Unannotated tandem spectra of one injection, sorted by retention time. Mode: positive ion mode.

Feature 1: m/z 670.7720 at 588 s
mz=90.9748 int=69
mz=158.9622 int=130
mz=226.9500 int=377
mz=362.9258 int=152
mz=430.9114 int=75
mz=647.4219 int=155
mz=647.7515 int=298
mz=648.1042 int=896
mz=648.4429 int=999
mz=648.7811 int=482
mz=649.1177 int=237
mz=649.4407 int=115
mz=661.3404 int=82
mz=667.1213 int=80
mz=667.3765 int=66
mz=667.4579 int=321
mz=667.7805 int=318
mz=668.1246 int=307

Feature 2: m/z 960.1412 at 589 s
mz=87.0439 int=25
mz=226.9499 int=94
mz=352.8024 int=14
mz=362.9207 int=17
mz=379.9119 int=17
mz=737.5038 int=19
mz=853.5700 int=15
mz=908.1191 int=19
mz=930.6249 int=23
mz=936.6418 int=77
mz=937.1424 int=73
mz=937.6456 int=39
mz=938.1298 int=14
mz=957.1588 int=71
mz=957.6632 int=140
mz=958.1815 int=85
mz=958.3374 int=19
mz=960.1429 int=999

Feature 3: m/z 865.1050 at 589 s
mz=87.0443 int=87
mz=90.9740 int=82
mz=158.9635 int=145
mz=216.9211 int=117
mz=226.9514 int=596
mz=294.9331 int=85
mz=420.8858 int=85
mz=430.9135 int=72
mz=566.8932 int=97
mz=860.5801 int=78
mz=860.9227 int=147
mz=861.2311 int=262
mz=861.3201 int=76
mz=861.5941 int=121
mz=861.9326 int=76
mz=862.6031 int=76
mz=863.5638 int=213
mz=865.0989 int=999

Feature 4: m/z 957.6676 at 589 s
mz=87.0442 int=224
mz=158.9619 int=455
mz=216.9256 int=341
mz=226.9523 int=821
mz=271.1560 int=203
mz=430.9196 int=195
mz=624.8350 int=199
mz=679.4573 int=320
mz=777.5208 int=206
mz=919.7276 int=178
mz=936.6450 int=946
mz=937.1374 int=999
mz=937.6359 int=615
mz=938.1441 int=348
mz=938.6369 int=188
mz=954.6628 int=188
mz=955.6193 int=188
mz=957.6615 int=967

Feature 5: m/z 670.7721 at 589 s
mz=158.9654 int=240
mz=226.9465 int=266
mz=362.9183 int=95
mz=647.4260 int=77
mz=647.7632 int=184
mz=648.1099 int=625
mz=648.3879 int=79
mz=648.4422 int=999
mz=648.7760 int=391
mz=649.1158 int=171
mz=649.4338 int=84
mz=662.0997 int=81
mz=667.1120 int=169
mz=667.4522 int=535
mz=667.7908 int=585
mz=668.1254 int=343
mz=668.4606 int=271
mz=669.1119 int=85

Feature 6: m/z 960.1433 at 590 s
mz=87.0436 int=17
mz=158.9621 int=13
mz=226.9499 int=71
mz=294.9380 int=13
mz=389.2455 int=11
mz=430.9027 int=11
mz=563.3713 int=10
mz=931.6238 int=15
mz=936.6400 int=86
mz=937.0598 int=12
mz=937.1393 int=74
mz=937.6367 int=29
mz=938.1381 int=21
mz=957.1649 int=91
mz=957.6699 int=62
mz=957.9999 int=12
mz=958.1814 int=70
mz=960.1452 int=999

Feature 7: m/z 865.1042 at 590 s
mz=158.9648 int=161
mz=226.9558 int=459
mz=362.9231 int=84
mz=430.9082 int=152
mz=566.8962 int=68
mz=783.5450 int=65
mz=783.8758 int=82
mz=785.5571 int=56
mz=860.5724 int=108
mz=860.9238 int=180
mz=861.2248 int=90
mz=861.2592 int=96
mz=861.5777 int=105
mz=861.9325 int=78
mz=862.3230 int=60
mz=862.6317 int=108
mz=863.5746 int=286
mz=865.1016 int=999

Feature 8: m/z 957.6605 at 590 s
mz=87.0434 int=398
mz=90.9762 int=155
mz=158.9654 int=273
mz=226.9476 int=659
mz=331.2128 int=149
mz=362.9233 int=149
mz=389.2453 int=143
mz=624.8594 int=143
mz=649.4149 int=131
mz=707.4475 int=140
mz=719.5038 int=161
mz=908.1439 int=143
mz=936.6398 int=878
mz=937.1456 int=999
mz=937.6440 int=553
mz=938.3698 int=149
mz=938.6454 int=143
mz=957.6639 int=802

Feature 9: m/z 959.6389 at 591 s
mz=87.0437 int=29
mz=115.0794 int=10
mz=158.9628 int=18
mz=216.9203 int=12
mz=226.9523 int=35
mz=352.9011 int=10
mz=430.9137 int=16
mz=907.6099 int=12
mz=908.1094 int=10
mz=936.6389 int=62
mz=937.1406 int=72
mz=937.6401 int=38
mz=938.1371 int=17
mz=938.6459 int=11
mz=956.9589 int=9
mz=957.1650 int=49
mz=957.6639 int=126
mz=959.6400 int=999

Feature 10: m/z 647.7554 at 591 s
mz=81.0306 int=54
mz=87.0435 int=38
mz=175.1323 int=33
mz=247.8303 int=38
mz=267.1707 int=33
mz=273.1924 int=38
mz=305.8798 int=44
mz=337.1041 int=155
mz=338.1025 int=31
mz=344.2225 int=27
mz=438.2826 int=26
mz=505.3555 int=29
mz=516.3434 int=27
mz=633.0854 int=28
mz=645.4730 int=35
mz=645.7935 int=35
mz=646.1058 int=34
mz=647.7590 int=999

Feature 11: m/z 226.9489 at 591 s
mz=90.9764 int=999
mz=144.1038 int=41
mz=158.9625 int=304

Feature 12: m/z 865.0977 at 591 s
mz=158.9598 int=175
mz=200.9510 int=49
mz=216.9235 int=57
mz=226.9511 int=464
mz=252.8759 int=111
mz=273.0097 int=49
mz=296.9828 int=64
mz=362.9313 int=53
mz=556.8562 int=65
mz=558.8599 int=89
mz=749.0245 int=52
mz=860.5771 int=57
mz=860.9221 int=111
mz=861.2532 int=194
mz=861.5844 int=52
mz=862.6088 int=74
mz=863.5716 int=175
mz=865.1032 int=999

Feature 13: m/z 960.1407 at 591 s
mz=87.0434 int=12
mz=158.9602 int=15
mz=216.9183 int=16
mz=226.9509 int=40
mz=243.9417 int=17
mz=624.8401 int=10
mz=908.6160 int=9
mz=936.6399 int=36
mz=937.1336 int=34
mz=937.6378 int=28
mz=938.1307 int=23
mz=938.3118 int=10
mz=957.1641 int=85
mz=957.3165 int=10
mz=957.5565 int=16
mz=957.6546 int=65
mz=958.1655 int=70
mz=960.1420 int=999

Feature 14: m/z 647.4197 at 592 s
mz=226.9441 int=27
mz=243.9401 int=31
mz=247.8406 int=25
mz=302.2099 int=40
mz=311.9315 int=26
mz=313.1729 int=25
mz=320.8886 int=33
mz=331.2055 int=29
mz=337.1016 int=172
mz=338.1055 int=36
mz=389.2545 int=27
mz=505.3381 int=35
mz=563.3842 int=50
mz=577.3704 int=26
mz=632.4255 int=36
mz=647.4282 int=999

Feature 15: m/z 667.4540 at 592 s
mz=90.9786 int=83
mz=158.9629 int=307
mz=191.1765 int=56
mz=226.9486 int=592
mz=294.9394 int=62
mz=311.2865 int=134
mz=362.8487 int=49
mz=362.9280 int=431
mz=363.9320 int=54
mz=430.9137 int=237
mz=647.4171 int=57
mz=647.7249 int=49
mz=648.1039 int=266
mz=648.4388 int=184
mz=648.7677 int=80
mz=665.4072 int=88
mz=665.4706 int=62
mz=667.4556 int=999

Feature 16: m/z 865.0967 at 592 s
mz=158.9613 int=142
mz=197.9624 int=60
mz=226.9513 int=316
mz=282.9267 int=51
mz=362.9188 int=87
mz=498.8957 int=53
mz=556.8715 int=53
mz=624.8270 int=48
mz=821.5483 int=51
mz=860.6933 int=50
mz=860.9341 int=151
mz=861.2552 int=80
mz=861.5831 int=63
mz=861.9240 int=95
mz=862.2551 int=81
mz=862.9595 int=74
mz=863.5648 int=155
mz=865.1002 int=999

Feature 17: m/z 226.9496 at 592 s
mz=90.9763 int=999
mz=158.9626 int=360

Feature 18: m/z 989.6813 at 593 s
mz=87.0446 int=71
mz=158.9653 int=97
mz=226.9532 int=369
mz=257.9139 int=49
mz=362.9286 int=95
mz=420.8955 int=71
mz=430.9198 int=109
mz=447.8931 int=57
mz=528.8680 int=48
mz=719.8678 int=52
mz=937.1451 int=59
mz=959.6385 int=332
mz=960.1392 int=384
mz=960.6730 int=96
mz=961.1862 int=93
mz=966.6764 int=78
mz=986.1664 int=61
mz=989.6797 int=999

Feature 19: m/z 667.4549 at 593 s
mz=158.9626 int=109
mz=226.9527 int=287
mz=227.9562 int=28
mz=267.1800 int=27
mz=337.1107 int=36
mz=362.9291 int=172
mz=430.9194 int=58
mz=447.2914 int=24
mz=647.4408 int=39
mz=647.7601 int=54
mz=647.8852 int=27
mz=648.1079 int=99
mz=648.4373 int=79
mz=648.7757 int=34
mz=649.1124 int=29
mz=664.4697 int=25
mz=665.4582 int=26
mz=667.4578 int=999

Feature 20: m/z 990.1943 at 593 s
mz=226.9510 int=298
mz=294.9438 int=59
mz=337.0961 int=86
mz=447.8936 int=71
mz=496.3308 int=53
mz=719.8631 int=55
mz=902.0999 int=50
mz=936.6439 int=45
mz=959.6382 int=188
mz=960.1477 int=404
mz=960.6642 int=255
mz=961.1649 int=110
mz=961.6887 int=49
mz=985.4701 int=49
mz=987.2040 int=156
mz=987.6819 int=54
mz=988.6826 int=292
mz=990.1943 int=999

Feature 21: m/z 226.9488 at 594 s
mz=90.9764 int=999
mz=158.9619 int=361

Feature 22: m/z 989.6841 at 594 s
mz=158.9657 int=80
mz=200.9485 int=38
mz=226.9522 int=107
mz=337.1044 int=76
mz=362.9295 int=100
mz=379.9146 int=40
mz=661.4620 int=62
mz=778.9849 int=40
mz=959.6440 int=103
mz=960.1379 int=86
mz=960.1919 int=68
mz=960.6458 int=84
mz=961.1556 int=81
mz=961.6845 int=43
mz=966.6737 int=34
mz=987.2177 int=84
mz=987.7000 int=63
mz=989.6891 int=999

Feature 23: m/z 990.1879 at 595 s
mz=158.9608 int=42
mz=216.9229 int=80
mz=226.9506 int=134
mz=320.8653 int=39
mz=362.9281 int=38
mz=420.8871 int=31
mz=430.9236 int=39
mz=566.8793 int=33
mz=651.8611 int=36
mz=959.6370 int=131
mz=960.1276 int=110
mz=960.6654 int=105
mz=986.1768 int=46
mz=986.7014 int=68
mz=987.7227 int=55
mz=988.1893 int=33
mz=988.6731 int=406
mz=990.1829 int=999

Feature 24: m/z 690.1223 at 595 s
mz=186.1202 int=162
mz=216.9249 int=257
mz=226.9530 int=527
mz=264.1768 int=158
mz=430.9138 int=237
mz=482.9233 int=168
mz=556.8542 int=132
mz=666.7823 int=142
mz=667.1213 int=132
mz=667.4500 int=567
mz=667.7934 int=946
mz=668.1161 int=735
mz=668.4625 int=326
mz=686.4490 int=999
mz=686.7715 int=171
mz=687.1479 int=386
mz=687.4250 int=152
mz=687.6315 int=142

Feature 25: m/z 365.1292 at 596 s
mz=90.9762 int=999
mz=132.9924 int=43
mz=158.9618 int=693
mz=162.9983 int=88
mz=176.9756 int=70
mz=184.8867 int=61
mz=226.9503 int=912
mz=227.9577 int=82
mz=243.0992 int=155
mz=252.8784 int=47
mz=298.9633 int=45
mz=362.2565 int=40
mz=363.2453 int=202
mz=363.2859 int=42

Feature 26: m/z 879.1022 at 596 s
mz=158.9641 int=130
mz=226.9486 int=324
mz=243.9409 int=98
mz=336.9290 int=125
mz=430.9160 int=159
mz=827.0621 int=96
mz=835.5698 int=98
mz=843.5692 int=178
mz=844.0508 int=161
mz=855.5869 int=136
mz=856.0934 int=117
mz=856.6002 int=104
mz=860.2432 int=111
mz=875.1049 int=111
mz=875.2490 int=111
mz=875.5978 int=142
mz=876.6396 int=153
mz=879.0958 int=999

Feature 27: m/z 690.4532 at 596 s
mz=158.9645 int=255
mz=218.9190 int=176
mz=226.9501 int=173
mz=420.8879 int=103
mz=488.8696 int=103
mz=643.4364 int=212
mz=666.7856 int=125
mz=667.1239 int=255
mz=667.4611 int=799
mz=667.7885 int=999
mz=668.1224 int=474
mz=668.4576 int=201
mz=669.1379 int=130
mz=686.4445 int=201
mz=686.7626 int=107
mz=687.1585 int=196
mz=687.4438 int=148
mz=688.5253 int=100

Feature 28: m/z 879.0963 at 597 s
mz=158.9639 int=89
mz=217.1010 int=60
mz=226.9498 int=304
mz=336.9205 int=60
mz=362.9231 int=52
mz=430.9105 int=52
mz=441.2220 int=50
mz=741.0250 int=50
mz=827.0712 int=50
mz=855.5375 int=63
mz=855.5931 int=85
mz=856.0946 int=142
mz=856.5901 int=54
mz=857.0838 int=53
mz=860.6009 int=84
mz=875.0792 int=57
mz=876.6295 int=83
mz=879.0989 int=999

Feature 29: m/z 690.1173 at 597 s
mz=158.9662 int=171
mz=216.9202 int=213
mz=226.9510 int=138
mz=420.8898 int=112
mz=643.4448 int=98
mz=666.7755 int=356
mz=667.1093 int=119
mz=667.4543 int=861
mz=667.7905 int=999
mz=667.9117 int=124
mz=668.1266 int=688
mz=668.4460 int=129
mz=668.7947 int=190
mz=686.4349 int=487
mz=686.7927 int=98
mz=687.0125 int=96
mz=687.1373 int=204
mz=687.4461 int=313

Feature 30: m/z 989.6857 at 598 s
mz=87.0400 int=15
mz=226.9502 int=61
mz=255.1525 int=14
mz=430.9132 int=17
mz=498.8986 int=15
mz=719.8455 int=19
mz=959.6256 int=20
mz=960.1438 int=33
mz=965.6557 int=22
mz=966.1788 int=19
mz=966.6829 int=15
mz=986.2024 int=35
mz=986.6855 int=39
mz=986.7563 int=15
mz=987.2140 int=51
mz=987.7076 int=22
mz=988.1745 int=16
mz=989.6816 int=999

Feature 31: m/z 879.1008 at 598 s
mz=200.9527 int=68
mz=216.9287 int=60
mz=217.1021 int=53
mz=226.9531 int=198
mz=252.8684 int=52
mz=336.9261 int=87
mz=430.9247 int=69
mz=835.0651 int=52
mz=843.5485 int=49
mz=855.5889 int=210
mz=856.1031 int=134
mz=860.5854 int=84
mz=875.1098 int=106
mz=875.6393 int=57
mz=876.1160 int=81
mz=876.6442 int=57
mz=877.1323 int=74
mz=879.0948 int=999

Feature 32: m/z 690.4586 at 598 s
mz=77.0590 int=111
mz=80.9391 int=133
mz=158.9631 int=169
mz=185.1074 int=130
mz=216.9241 int=437
mz=226.9469 int=123
mz=666.7662 int=297
mz=667.1224 int=128
mz=667.4617 int=999
mz=667.7302 int=176
mz=667.7854 int=973
mz=668.1307 int=668
mz=668.4668 int=333
mz=668.7915 int=217
mz=686.4445 int=130
mz=686.7824 int=176
mz=687.4525 int=345
mz=688.4689 int=162

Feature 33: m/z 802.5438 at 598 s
mz=158.9651 int=303
mz=226.9525 int=999
mz=265.9555 int=98
mz=362.9257 int=305
mz=430.8023 int=90
mz=430.9176 int=505
mz=498.9042 int=338
mz=566.8845 int=96
mz=783.1805 int=108
mz=783.5400 int=720
mz=783.8727 int=796
mz=784.2037 int=307
mz=784.4846 int=120
mz=784.5442 int=362
mz=784.8650 int=116
mz=800.5405 int=136
mz=800.8791 int=167
mz=802.5435 int=881

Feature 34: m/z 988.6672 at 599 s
mz=226.9503 int=146
mz=294.9362 int=40
mz=337.1040 int=53
mz=379.9087 int=30
mz=498.8993 int=34
mz=505.3351 int=25
mz=702.8584 int=24
mz=738.4888 int=23
mz=787.8499 int=25
mz=908.3184 int=27
mz=960.1252 int=23
mz=960.6334 int=24
mz=965.6681 int=35
mz=966.1617 int=88
mz=986.0516 int=26
mz=986.1942 int=88
mz=986.6782 int=90
mz=988.6614 int=999

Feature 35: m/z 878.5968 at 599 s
mz=158.9681 int=102
mz=215.1631 int=61
mz=217.1041 int=63
mz=226.9527 int=298
mz=362.9214 int=106
mz=365.9566 int=68
mz=437.2167 int=61
mz=561.5304 int=65
mz=826.5897 int=69
mz=844.0400 int=83
mz=844.5784 int=65
mz=854.8207 int=84
mz=855.6029 int=167
mz=856.0885 int=130
mz=861.2551 int=66
mz=874.6101 int=145
mz=876.1080 int=78
mz=878.5966 int=999

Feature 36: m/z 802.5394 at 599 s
mz=87.0431 int=102
mz=158.9612 int=216
mz=226.9525 int=835
mz=362.9240 int=192
mz=430.9138 int=327
mz=498.9022 int=335
mz=499.9075 int=115
mz=566.8942 int=149
mz=783.5417 int=999
mz=783.8750 int=861
mz=784.2273 int=287
mz=784.5359 int=288
mz=784.8873 int=106
mz=799.5924 int=110
mz=800.0175 int=212
mz=800.5546 int=115
mz=800.9002 int=143
mz=802.5334 int=764

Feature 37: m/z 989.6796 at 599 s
mz=87.0446 int=13
mz=226.9507 int=38
mz=243.9450 int=12
mz=337.1059 int=14
mz=362.9211 int=16
mz=430.9034 int=12
mz=937.1315 int=14
mz=959.6472 int=17
mz=965.6753 int=33
mz=966.1545 int=36
mz=966.6530 int=12
mz=966.6972 int=17
mz=986.1874 int=45
mz=986.6866 int=45
mz=987.0034 int=15
mz=987.2081 int=33
mz=987.7106 int=53
mz=989.6802 int=999

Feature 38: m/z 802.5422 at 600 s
mz=158.9619 int=366
mz=226.9504 int=868
mz=362.9279 int=310
mz=430.9205 int=180
mz=498.9096 int=237
mz=566.8883 int=98
mz=634.8741 int=89
mz=735.4890 int=108
mz=783.5374 int=561
mz=783.8729 int=570
mz=784.1249 int=99
mz=784.2118 int=389
mz=784.2892 int=92
mz=784.5356 int=89
mz=784.8821 int=162
mz=800.5679 int=98
mz=800.8773 int=103
mz=802.5404 int=999

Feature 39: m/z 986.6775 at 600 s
mz=87.0437 int=283
mz=158.9650 int=368
mz=226.9500 int=999
mz=265.9610 int=124
mz=336.9309 int=160
mz=387.2339 int=143
mz=516.8978 int=160
mz=619.4043 int=127
mz=621.4139 int=156
mz=851.0632 int=153
mz=901.5971 int=146
mz=936.6508 int=146
mz=965.6518 int=303
mz=966.1625 int=963
mz=966.6766 int=267
mz=967.1727 int=348
mz=982.6839 int=130
mz=986.6806 int=465

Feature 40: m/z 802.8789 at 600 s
mz=87.0430 int=151
mz=90.9762 int=102
mz=158.9637 int=351
mz=226.9519 int=999
mz=256.9635 int=118
mz=362.9315 int=205
mz=430.9243 int=115
mz=498.9090 int=120
mz=782.8607 int=82
mz=783.5396 int=579
mz=783.8690 int=338
mz=784.2151 int=336
mz=784.5469 int=203
mz=787.2231 int=88
mz=800.5387 int=96
mz=800.8317 int=75
mz=800.8896 int=99
mz=802.8766 int=797

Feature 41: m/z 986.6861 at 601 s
mz=87.0432 int=213
mz=158.9626 int=412
mz=216.9270 int=204
mz=226.9541 int=393
mz=293.2122 int=246
mz=322.9341 int=208
mz=362.9192 int=246
mz=417.2306 int=180
mz=430.9192 int=227
mz=533.3323 int=194
mz=936.6324 int=284
mz=965.6668 int=913
mz=966.1546 int=568
mz=966.6566 int=379
mz=967.1470 int=199
mz=981.1140 int=208
mz=982.6556 int=189
mz=986.6840 int=999

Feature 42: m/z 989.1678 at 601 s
mz=99.0793 int=18
mz=157.1232 int=21
mz=158.9626 int=13
mz=203.1279 int=14
mz=226.9474 int=55
mz=430.9120 int=24
mz=783.8989 int=11
mz=959.6228 int=16
mz=960.6525 int=16
mz=965.6614 int=58
mz=966.1597 int=37
mz=966.6624 int=40
mz=967.1647 int=11
mz=986.1285 int=12
mz=986.1920 int=40
mz=986.6829 int=85
mz=987.2007 int=89
mz=989.1658 int=999

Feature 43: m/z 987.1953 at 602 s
mz=87.0449 int=430
mz=158.9655 int=187
mz=175.1337 int=211
mz=205.0776 int=195
mz=226.9528 int=999
mz=337.0998 int=195
mz=505.3430 int=240
mz=679.4867 int=219
mz=719.8555 int=207
mz=923.0641 int=235
mz=936.6492 int=520
mz=937.1448 int=313
mz=965.6483 int=767
mz=966.1585 int=979
mz=966.6313 int=195
mz=966.6686 int=268
mz=967.1652 int=345
mz=987.1966 int=840

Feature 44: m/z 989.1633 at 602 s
mz=87.0443 int=24
mz=158.9647 int=11
mz=226.9493 int=33
mz=362.9301 int=20
mz=702.8560 int=11
mz=907.6331 int=14
mz=921.6178 int=11
mz=965.6746 int=27
mz=966.1630 int=63
mz=966.6602 int=39
mz=967.1641 int=23
mz=986.1811 int=59
mz=986.4924 int=13
mz=986.6870 int=81
mz=986.9217 int=13
mz=987.0256 int=11
mz=987.1791 int=64
mz=989.1644 int=999

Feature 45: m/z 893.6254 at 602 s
mz=158.9637 int=380
mz=226.9549 int=418
mz=327.1950 int=89
mz=352.8882 int=106
mz=362.9302 int=140
mz=420.8823 int=399
mz=430.9120 int=190
mz=472.8944 int=126
mz=486.9011 int=86
mz=626.8521 int=120
mz=664.9680 int=81
mz=692.8240 int=103
mz=817.9982 int=92
mz=836.5120 int=84
mz=870.5672 int=98
mz=872.5850 int=114
mz=891.6122 int=134
mz=893.6250 int=999

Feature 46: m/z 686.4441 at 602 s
mz=226.9470 int=162
mz=278.9396 int=84
mz=343.2230 int=86
mz=447.9138 int=86
mz=455.3099 int=92
mz=532.3540 int=74
mz=544.4247 int=72
mz=666.7759 int=379
mz=667.0629 int=106
mz=667.1223 int=162
mz=667.4588 int=999
mz=667.7954 int=588
mz=668.1256 int=661
mz=668.4631 int=125
mz=668.8011 int=76
mz=682.8054 int=113
mz=683.9551 int=104
mz=686.4510 int=759

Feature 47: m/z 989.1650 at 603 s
mz=87.0440 int=30
mz=226.9501 int=62
mz=243.9405 int=13
mz=294.9361 int=12
mz=320.8659 int=13
mz=447.9041 int=14
mz=583.8730 int=12
mz=912.6452 int=18
mz=936.6359 int=13
mz=965.6522 int=52
mz=966.1639 int=50
mz=966.6586 int=29
mz=967.1594 int=29
mz=986.1852 int=74
mz=986.3215 int=12
mz=986.6949 int=50
mz=987.2007 int=71
mz=989.1639 int=999

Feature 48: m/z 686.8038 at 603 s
mz=90.9762 int=240
mz=226.9459 int=187
mz=227.9541 int=105
mz=311.9312 int=102
mz=326.2198 int=95
mz=661.0468 int=85
mz=666.7730 int=170
mz=667.0481 int=107
mz=667.1121 int=187
mz=667.4526 int=999
mz=667.7947 int=850
mz=668.1273 int=530
mz=668.4566 int=160
mz=670.9843 int=85
mz=683.4491 int=195
mz=684.4395 int=140
mz=684.8473 int=97
mz=686.8002 int=657

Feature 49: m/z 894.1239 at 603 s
mz=158.9644 int=213
mz=216.9202 int=70
mz=226.9513 int=568
mz=248.9779 int=70
mz=326.8954 int=70
mz=352.9020 int=68
mz=362.9209 int=132
mz=420.8839 int=122
mz=481.2697 int=68
mz=488.8659 int=74
mz=556.8526 int=116
mz=566.9052 int=72
mz=692.8364 int=81
mz=728.5010 int=97
mz=773.6728 int=78
mz=832.6723 int=81
mz=859.0838 int=72
mz=894.1269 int=999

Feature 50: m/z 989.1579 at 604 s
mz=87.0458 int=37
mz=90.9776 int=14
mz=158.9669 int=15
mz=203.1292 int=23
mz=226.9510 int=60
mz=274.1824 int=13
mz=294.9302 int=14
mz=430.9119 int=18
mz=472.9041 int=16
mz=621.4194 int=14
mz=965.6628 int=41
mz=966.1591 int=62
mz=966.6589 int=41
mz=967.1711 int=15
mz=986.1895 int=48
mz=986.6929 int=106
mz=987.1989 int=94
mz=989.1642 int=999

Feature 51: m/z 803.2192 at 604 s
mz=158.9655 int=292
mz=200.9513 int=83
mz=226.9506 int=680
mz=256.9622 int=98
mz=362.9239 int=285
mz=430.9110 int=419
mz=498.8954 int=297
mz=566.8849 int=78
mz=783.5320 int=391
mz=783.8718 int=574
mz=784.2108 int=506
mz=784.5287 int=140
mz=800.5430 int=110
mz=800.8815 int=154
mz=801.0530 int=91
mz=801.2172 int=101
mz=801.5492 int=218
mz=803.2227 int=999

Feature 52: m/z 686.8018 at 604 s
mz=226.9528 int=239
mz=379.9216 int=66
mz=428.2914 int=68
mz=466.3105 int=73
mz=663.3793 int=82
mz=666.7722 int=155
mz=666.9150 int=85
mz=667.1070 int=260
mz=667.4509 int=814
mz=667.6053 int=80
mz=667.7869 int=999
mz=668.1264 int=201
mz=668.1829 int=103
mz=681.6249 int=89
mz=683.9664 int=87
mz=684.4410 int=123
mz=684.9284 int=71
mz=686.8021 int=912

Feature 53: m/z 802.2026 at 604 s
mz=117.0899 int=77
mz=158.9618 int=226
mz=161.0448 int=72
mz=226.9509 int=616
mz=285.9091 int=65
mz=362.9224 int=176
mz=430.9134 int=321
mz=498.9017 int=182
mz=634.8809 int=114
mz=783.5455 int=323
mz=783.8754 int=385
mz=784.2096 int=139
mz=784.5447 int=147
mz=785.0800 int=90
mz=799.5198 int=72
mz=800.1630 int=70
mz=800.5460 int=127
mz=802.2040 int=999

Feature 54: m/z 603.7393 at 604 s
mz=90.9778 int=449
mz=129.9821 int=300
mz=132.9662 int=290
mz=162.9983 int=300
mz=205.0403 int=250
mz=226.9489 int=999
mz=227.9396 int=260
mz=261.1422 int=280
mz=310.9317 int=360
mz=345.2240 int=250
mz=365.1015 int=500
mz=365.9489 int=300
mz=369.0525 int=250
mz=430.9070 int=659
mz=496.3284 int=250
mz=535.0558 int=320
mz=601.3961 int=639
mz=601.4401 int=380

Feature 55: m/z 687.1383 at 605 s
mz=117.0891 int=70
mz=158.9604 int=72
mz=215.1456 int=85
mz=226.9525 int=103
mz=548.9162 int=54
mz=637.9016 int=52
mz=661.6212 int=50
mz=666.7676 int=158
mz=667.1013 int=214
mz=667.4526 int=841
mz=667.7859 int=617
mz=668.1231 int=311
mz=668.4489 int=193
mz=668.8112 int=48
mz=683.4559 int=66
mz=684.8492 int=57
mz=685.4376 int=999
mz=687.1371 int=620

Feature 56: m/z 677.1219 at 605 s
mz=158.9646 int=201
mz=200.9525 int=85
mz=226.9505 int=405
mz=239.9504 int=72
mz=243.1003 int=74
mz=270.9769 int=106
mz=337.1041 int=630
mz=357.1985 int=68
mz=362.9189 int=95
mz=365.1348 int=999
mz=366.1466 int=129
mz=495.8270 int=81
mz=631.3984 int=123
mz=640.4103 int=76
mz=640.9286 int=81
mz=641.4468 int=70
mz=675.4586 int=244
mz=677.1168 int=405

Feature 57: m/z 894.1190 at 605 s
mz=81.0296 int=74
mz=90.9787 int=115
mz=216.9240 int=78
mz=226.9518 int=459
mz=277.0140 int=80
mz=324.8898 int=71
mz=337.1113 int=93
mz=352.8687 int=76
mz=362.9308 int=76
mz=556.8563 int=89
mz=590.7985 int=98
mz=734.8447 int=85
mz=783.9442 int=78
mz=815.7350 int=80
mz=872.5734 int=80
mz=885.5804 int=74
mz=891.1408 int=76
mz=894.1257 int=999

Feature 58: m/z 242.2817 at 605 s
mz=86.0944 int=38
mz=90.9801 int=38
mz=107.9677 int=119
mz=138.0897 int=28
mz=188.1270 int=28
mz=240.1992 int=37
mz=242.2849 int=999

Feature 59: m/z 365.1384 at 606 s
mz=90.9767 int=229
mz=129.9920 int=11
mz=158.9637 int=127
mz=161.0185 int=12
mz=162.9980 int=11
mz=226.9504 int=206
mz=227.9497 int=13
mz=228.9472 int=15
mz=299.1175 int=10
mz=362.2440 int=9
mz=363.2471 int=33
mz=365.1366 int=999

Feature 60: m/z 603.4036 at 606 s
mz=82.9444 int=34
mz=102.1302 int=37
mz=158.9628 int=131
mz=192.9185 int=37
mz=193.0475 int=37
mz=226.9481 int=161
mz=243.9560 int=46
mz=261.1726 int=44
mz=265.9637 int=86
mz=266.9760 int=42
mz=270.9927 int=52
mz=351.2543 int=57
mz=363.9273 int=37
mz=430.9180 int=42
mz=544.8785 int=56
mz=599.2159 int=40
mz=601.5511 int=40
mz=603.4089 int=999

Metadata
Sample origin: Homo sapiens
MS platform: maXis
Preparation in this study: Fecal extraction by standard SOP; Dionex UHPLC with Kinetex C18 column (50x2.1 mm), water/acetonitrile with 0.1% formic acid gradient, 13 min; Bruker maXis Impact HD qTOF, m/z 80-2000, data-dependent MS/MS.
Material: feces
Project: Danone fermentation study
Tags: fecal, fermentation, fermented foods
